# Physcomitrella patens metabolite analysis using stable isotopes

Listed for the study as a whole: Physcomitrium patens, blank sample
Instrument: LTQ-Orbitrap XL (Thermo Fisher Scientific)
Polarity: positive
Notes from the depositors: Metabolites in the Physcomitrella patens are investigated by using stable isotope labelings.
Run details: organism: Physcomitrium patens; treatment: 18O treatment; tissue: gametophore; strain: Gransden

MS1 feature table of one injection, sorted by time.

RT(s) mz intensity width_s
1174 309.108 1.2e5 17
1176 443.170 1.9e5 9
1176 444.173 1.4e5 11
1176 445.175 1.4e5 9
1176 327.119 1.4e5 17
1176 700.293 1.2e5 9
1176 590.303 1.1e5 9
1178 408.177 5.1e5 13
1178 410.181 4.4e5 13
1178 720.334 4.0e5 9
1178 404.228 3.0e5 9
1178 722.338 3.0e5 9
1178 406.232 2.3e5 9
1178 207.138 2.2e5 9
1178 225.149 1.8e5 9
1178 227.153 1.3e5 9
1178 205.097 1.3e5 11
1179 385.317 6.2e5 11
1179 706.246 4.2e5 7
1179 720.261 2.2e5 9
1179 412.185 1.8e5 13
1181 373.113 6.3e5 11
1181 355.102 5.4e5 13
1181 404.155 5.1e5 13
1181 390.140 4.8e5 13
1181 319.081 4.6e5 13
1181 337.092 3.8e5 13
1181 333.097 2.8e5 13
1181 334.133 1.8e5 7
1181 369.118 1.7e5 13
1181 215.070 1.6e5 13
1181 351.107 1.3e5 13
1183 436.172 8.3e5 9
1183 274.238 2.0e5 9
1183 375.129 1.9e5 13
1183 410.166 1.8e5 13
1183 333.145 1.4e5 9
1183 358.150 1.2e5 13
1187 362.208 2.6e5 15
1187 432.280 1.8e5 10
1189 394.180 4.0e5 15
1189 463.183 3.3e5 10
1189 325.139 1.2e5 8
1191 552.170 6.1e5 13
1191 517.133 4.0e5 12
1191 377.087 1.9e5 13
1191 495.113 1.3e5 12
1193 397.102 5.9e5 11
1193 395.191 4.2e5 9
1193 645.718 3.1e5 8
1193 574.271 2.9e5 9
1193 646.720 2.8e5 8
1193 283.081 2.7e5 15
1193 644.715 2.3e5 9
1193 285.085 2.0e5 11
1193 1063.267 1.7e5 10
1193 644.215 1.3e5 8
1195 557.244 3.9e5 9
1195 397.196 2.8e5 9
1195 273.257 2.6e5 10
1195 377.181 2.3e5 9
1195 379.185 1.6e5 9
1195 576.275 1.5e5 9
1195 342.166 1.2e5 9
1195 562.251 1.2e5 25
1196 273.200 8.0e5 7
1196 273.231 6.0e5 12
1196 273.234 5.6e5 10
1196 273.237 4.7e5 8
1196 273.195 4.1e5 10
1196 273.254 3.3e5 10
1196 273.179 3.2e5 10
1196 293.186 1.9e5 10
1198 245.186 4.0e5 10
1198 817.638 2.5e5 6
1198 198.355 1.2e5 10
1201 444.177 5.3e5 8
1201 466.196 4.1e5 8
1201 163.039 2.5e5 11
1201 390.140 1.9e5 11
1201 352.103 1.4e5 13
1201 379.198 1.2e5 6
1203 337.212 4.8e5 8
1203 301.080 2.8e5 10
1203 299.076 2.7e5 11
1203 303.085 1.8e5 10
1203 165.043 1.4e5 11
1204 377.144 2.4e5 26
1206 472.208 3.9e5 8
1206 476.217 2.2e5 8
1206 294.097 1.7e5 12
1208 392.182 4.3e5 8
1208 346.132 3.7e5 15
1208 394.186 3.0e5 10
1208 412.181 1.7e5 25
1208 395.155 1.2e5 28
1210 363.165 5.2e5 10
1210 232.118 3.6e5 12
1210 381.176 3.5e5 10
1210 365.169 3.0e5 10
